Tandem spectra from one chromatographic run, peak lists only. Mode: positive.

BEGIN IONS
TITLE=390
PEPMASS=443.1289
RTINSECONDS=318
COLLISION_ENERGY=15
118.9727 48
159.0776 17
202.1042 18
207.9128 32
220.8586 16
230.9716 17
237.0365 22
249.0711 17
257.0990 14
267.0967 100
278.0156 16
281.1115 19
292.3440 15
314.9543 23
316.2418 19
382.9798 15
394.1203 17
418.1351 16
423.9830 21
424.2172 17
425.1477 15
443.1290 21
END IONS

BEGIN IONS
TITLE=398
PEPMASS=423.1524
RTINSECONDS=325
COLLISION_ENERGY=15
139.0546 31
140.0681 51
159.1185 100
186.8471 44
235.0427 34
248.0904 36
249.0614 31
250.0931 32
262.0542 31
266.0829 34
306.0184 40
309.9940 39
324.1266 40
344.1983 35
353.8185 33
370.3947 36
378.0828 42
384.1054 33
404.1320 59
405.1362 36
412.9955 42
423.1555 35
END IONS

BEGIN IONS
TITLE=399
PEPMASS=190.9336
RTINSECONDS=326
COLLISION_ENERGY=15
120.0446 53
128.0626 62
129.0189 100
131.9582 71
132.9052 50
134.0802 76
134.8949 50
135.0438 50
138.0968 97
158.9756 53
164.0639 62
END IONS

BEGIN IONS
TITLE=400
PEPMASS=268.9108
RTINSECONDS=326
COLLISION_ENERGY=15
107.0593 63
118.0749 49
130.9241 42
142.0786 42
150.0012 49
151.0203 42
154.0650 61
155.9929 58
166.0182 47
167.0872 51
175.0754 44
176.0439 54
178.8954 86
182.9363 44
183.0664 51
186.0028 58
192.9124 49
202.1204 51
216.1363 65
229.0509 58
229.1397 51
252.0703 100
END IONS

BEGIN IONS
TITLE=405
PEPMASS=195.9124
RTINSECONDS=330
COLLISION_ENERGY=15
107.0495 31
113.9417 23
113.9787 64
115.0424 38
116.9755 36
118.9213 31
138.9632 100
143.0748 27
145.0612 26
145.0853 39
152.0630 23
159.1190 47
167.0731 44
175.0601 25
184.1113 23
185.0709 88
191.9339 25
END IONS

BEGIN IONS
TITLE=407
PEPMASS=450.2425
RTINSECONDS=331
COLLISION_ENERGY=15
105.8988 3
147.1321 3
182.9127 4
215.8193 5
227.0132 4
232.8365 5
277.1412 3
277.1732 6
277.1834 5
287.9677 3
292.2115 6
301.1099 4
315.0605 4
341.0834 5
355.1147 4
368.0310 4
369.8298 3
371.7643 4
373.8647 4
409.6647 4
433.2788 3
450.2435 100
END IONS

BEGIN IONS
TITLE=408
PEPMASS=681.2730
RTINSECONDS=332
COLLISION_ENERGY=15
119.0119 5
162.0602 5
232.9065 4
244.7722 6
303.1604 7
317.6698 5
337.1280 3
350.9793 3
361.0737 100
364.9997 4
414.4236 5
421.0450 4
505.5323 3
525.6313 4
531.3088 4
543.6313 4
555.3440 3
587.9716 5
605.8019 6
634.3222 5
637.4911 3
681.2718 23
END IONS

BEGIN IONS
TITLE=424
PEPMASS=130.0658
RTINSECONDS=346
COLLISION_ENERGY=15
103.0564 100
112.5002 43
127.0538 38
130.0677 54
END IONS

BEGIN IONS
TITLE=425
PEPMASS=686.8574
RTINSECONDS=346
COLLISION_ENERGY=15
101.0707 76
191.1232 62
311.0879 52
439.7410 58
460.1738 56
469.2044 49
508.7290 53
510.2803 100
529.7643 66
551.2256 56
557.6268 64
575.3018 50
591.5220 51
606.3326 63
620.7609 60
628.3420 52
643.0511 50
643.0807 51
643.6920 52
663.6683 51
669.9653 76
683.8443 53
END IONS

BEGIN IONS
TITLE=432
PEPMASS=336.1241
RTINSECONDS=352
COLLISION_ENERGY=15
104.1249 25
111.0261 50
115.0077 21
127.1356 26
131.1474 18
139.0894 24
139.9069 24
140.0364 24
149.8946 36
162.0919 22
163.1453 21
163.9606 22
184.9763 18
188.8640 20
189.9129 25
191.0979 19
253.0558 19
272.1129 21
274.1545 90
285.2527 19
301.6820 18
336.1232 100
END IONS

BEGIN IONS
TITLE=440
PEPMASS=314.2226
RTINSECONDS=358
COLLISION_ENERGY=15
117.0718 10
123.1176 100
124.1210 78
125.1220 8
129.0799 6
131.0046 6
131.0849 10
133.0994 8
142.0774 5
144.1026 26
145.1036 17
145.1081 11
149.1323 5
152.1153 16
153.0683 6
153.1199 7
168.0893 6
200.1027 4
253.1961 6
254.1470 30
279.0837 6
314.2238 34
END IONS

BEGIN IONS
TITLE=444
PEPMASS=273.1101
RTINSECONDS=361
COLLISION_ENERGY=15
105.0709 42
124.0225 38
132.9026 53
144.0809 100
148.0775 47
150.9191 53
152.0639 97
155.0182 53
158.1047 45
168.0799 47
171.0829 41
176.0846 50
185.0044 51
186.0951 47
187.8702 50
188.0471 39
190.0834 45
191.0350 42
194.1009 38
198.0582 62
239.0725 78
251.0074 47
END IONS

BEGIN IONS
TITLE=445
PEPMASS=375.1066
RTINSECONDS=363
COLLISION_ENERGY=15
107.0874 48
117.0705 56
119.0874 67
125.0966 57
131.0836 71
141.0693 52
145.1032 57
157.0328 50
173.0055 99
175.0184 100
179.0174 64
184.0199 56
184.0746 45
197.0659 54
210.0750 76
213.0365 75
238.0814 54
242.0434 72
247.9661 46
251.9880 73
255.0504 61
313.9912 67
END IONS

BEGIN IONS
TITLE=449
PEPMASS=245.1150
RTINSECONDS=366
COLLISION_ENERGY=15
115.0567 53
117.0677 50
117.0723 92
118.0760 59
123.0460 56
127.0554 59
138.9505 58
143.0177 49
154.0691 66
157.1016 54
165.0681 53
172.0454 53
173.0511 64
178.0818 78
187.1116 80
189.1665 59
197.0645 100
202.0352 93
202.0737 54
203.1012 56
229.1249 66
245.1187 95
END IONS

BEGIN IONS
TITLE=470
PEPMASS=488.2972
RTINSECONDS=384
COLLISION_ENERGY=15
113.0226 68
119.0841 70
146.0547 92
200.1084 75
216.1245 62
221.0839 57
228.1129 65
234.8350 73
267.0798 65
294.1468 87
294.8949 57
313.1438 73
313.1723 57
314.1695 57
331.1154 62
407.1895 67
411.1386 100
447.2737 61
447.2808 66
452.2923 68
470.2810 94
473.2458 71
END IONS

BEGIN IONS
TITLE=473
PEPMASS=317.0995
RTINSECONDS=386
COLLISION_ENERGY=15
103.0545 95
117.0714 61
131.0522 59
131.0854 96
135.1175 87
136.0376 48
142.0799 77
182.1201 59
185.0286 100
205.0886 49
213.0773 49
215.0734 54
217.0943 66
218.9724 50
229.1075 50
231.1022 51
241.1581 67
257.0883 51
266.2233 93
271.2298 66
275.0568 71
301.7656 49
END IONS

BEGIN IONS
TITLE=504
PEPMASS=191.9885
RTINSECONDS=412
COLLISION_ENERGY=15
103.0561 80
105.9629 27
107.0894 100
120.0950 31
129.0703 45
133.0641 26
133.0690 43
135.0445 61
135.0961 43
136.0462 29
139.0545 49
150.0431 29
151.0530 31
152.0640 43
157.1914 41
179.0827 92
180.0950 76
END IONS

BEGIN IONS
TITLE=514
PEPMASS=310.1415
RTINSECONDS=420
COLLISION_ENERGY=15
119.0876 54
127.0574 40
128.0396 41
133.1042 50
141.0721 39
146.0632 48
147.1143 50
154.0762 65
155.0044 68
161.1352 40
165.0876 77
166.0643 43
184.0735 37
194.0586 37
204.8860 37
209.8728 56
210.8793 40
228.0636 52
229.0899 34
246.0862 100
248.2339 55
271.1354 50
END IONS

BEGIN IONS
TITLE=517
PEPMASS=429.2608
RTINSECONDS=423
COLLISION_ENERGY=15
116.1308 2
160.1219 2
164.8800 3
193.1667 2
193.8193 1
194.1150 3
229.2918 2
229.7719 2
245.1340 3
255.2097 2
262.1569 2
287.0580 2
312.2433 2
317.2531 2
348.6815 2
349.8936 3
372.1684 2
391.1780 2
419.4700 2
424.1668 2
427.2289 2
429.2618 100
END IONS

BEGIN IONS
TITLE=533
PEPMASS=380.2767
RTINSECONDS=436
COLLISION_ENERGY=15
116.0600 6
136.9907 8
137.0300 12
145.0979 6
150.9376 6
161.1351 14
169.0990 7
171.0022 6
180.0800 9
181.0692 8
194.9118 6
195.0029 6
196.0388 8
200.0068 8
222.1196 12
225.1407 8
262.1947 7
273.7328 7
320.8646 7
338.9722 11
369.0208 8
380.2782 100
END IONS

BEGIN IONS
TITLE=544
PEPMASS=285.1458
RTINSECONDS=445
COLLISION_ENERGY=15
102.0899 75
115.0522 44
116.9920 87
119.0176 100
130.0676 41
138.9700 63
147.0785 48
155.9707 36
177.0567 31
177.1679 40
187.1473 35
199.1144 29
232.9542 28
245.1276 40
246.9933 72
256.1818 31
259.7604 61
268.2567 37
268.2691 58
270.2774 99
273.0345 31
276.3272 29
END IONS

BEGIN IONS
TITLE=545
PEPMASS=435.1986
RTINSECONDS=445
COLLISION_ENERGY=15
111.0807 47
124.9866 62
156.8950 43
159.1184 100
175.0796 85
211.0259 64
249.0485 43
271.1046 87
302.8452 49
307.0591 51
312.2427 49
315.6625 47
317.1252 43
333.1370 65
335.1994 62
335.6926 43
341.4215 70
354.8057 43
372.2477 43
395.2316 45
406.0823 53
417.1123 55
END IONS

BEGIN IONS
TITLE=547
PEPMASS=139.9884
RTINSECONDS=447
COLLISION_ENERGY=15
101.0653 29
108.8880 33
111.0486 37
112.0682 77
113.8663 29
115.0568 83
118.1492 29
118.8641 29
118.9695 33
131.9996 34
132.1422 46
132.8546 100
134.0843 42
END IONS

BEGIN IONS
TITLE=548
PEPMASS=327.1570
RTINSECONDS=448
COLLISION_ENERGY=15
103.0549 79
109.0651 57
115.0077 48
128.1188 38
148.0992 40
159.1189 45
174.1323 45
175.1113 67
177.0917 67
180.0831 50
193.1829 53
201.0924 45
210.8752 100
223.0634 41
225.9168 60
248.1593 41
249.8337 40
268.0770 38
269.0844 48
285.1854 91
313.1901 39
327.1560 84
END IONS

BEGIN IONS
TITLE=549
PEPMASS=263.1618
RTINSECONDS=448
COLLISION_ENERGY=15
115.0566 100
120.8852 28
126.0505 27
132.0770 58
141.0694 46
145.1006 39
146.0744 54
149.0948 34
153.0680 42
154.9535 48
161.0852 30
161.1373 28
162.0992 28
169.1023 51
169.9330 30
172.0854 28
179.0848 28
187.1490 31
199.1485 28
201.9495 36
205.1171 34
206.0822 28
END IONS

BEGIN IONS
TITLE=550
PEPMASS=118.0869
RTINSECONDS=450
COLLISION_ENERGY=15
115.0557 100
END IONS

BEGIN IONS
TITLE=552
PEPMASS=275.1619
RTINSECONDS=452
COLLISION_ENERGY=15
105.0693 24
115.8835 30
135.1221 36
137.8641 30
138.0529 29
138.1463 35
142.8402 24
143.0832 27
149.0311 25
154.8962 32
172.7996 25
173.0553 29
173.8354 25
195.9135 36
200.2312 42
219.0954 46
233.9110 30
234.2956 45
235.1669 31
253.7771 27
269.1409 30
275.1588 100
END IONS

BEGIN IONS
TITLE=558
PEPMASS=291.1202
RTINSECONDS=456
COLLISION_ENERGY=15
119.0862 85
126.9679 44
134.0996 41
141.9117 100
145.1006 48
146.1074 65
155.0867 60
175.0851 58
182.1099 48
185.9592 73
194.9608 92
201.0468 77
203.9076 75
205.0533 38
205.0924 56
207.0323 58
209.0867 50
215.1804 67
246.1855 60
248.0712 40
264.2055 79
291.1208 40
END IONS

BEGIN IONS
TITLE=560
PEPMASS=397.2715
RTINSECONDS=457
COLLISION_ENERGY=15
105.0714 18
161.1354 22
202.9935 16
225.1983 19
265.1092 23
308.2529 49
308.7189 18
308.7949 48
309.2805 18
313.1753 92
315.2497 29
318.9128 16
328.9084 23
341.0119 20
343.2162 23
364.9960 21
378.3065 24
378.8848 19
382.2103 100
383.2170 48
384.2180 30
395.1725 24
END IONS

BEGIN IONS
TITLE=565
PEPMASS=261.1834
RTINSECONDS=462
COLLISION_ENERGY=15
101.9494 29
115.0522 85
117.0705 100
121.1039 29
131.0847 38
133.0335 37
147.9845 48
159.1040 75
164.0720 48
168.0816 71
179.0113 44
179.0349 42
191.0864 33
202.1235 35
215.0743 31
216.0792 29
224.1233 37
257.0827 50
END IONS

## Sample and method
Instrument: Waters SYNAPT G2-S
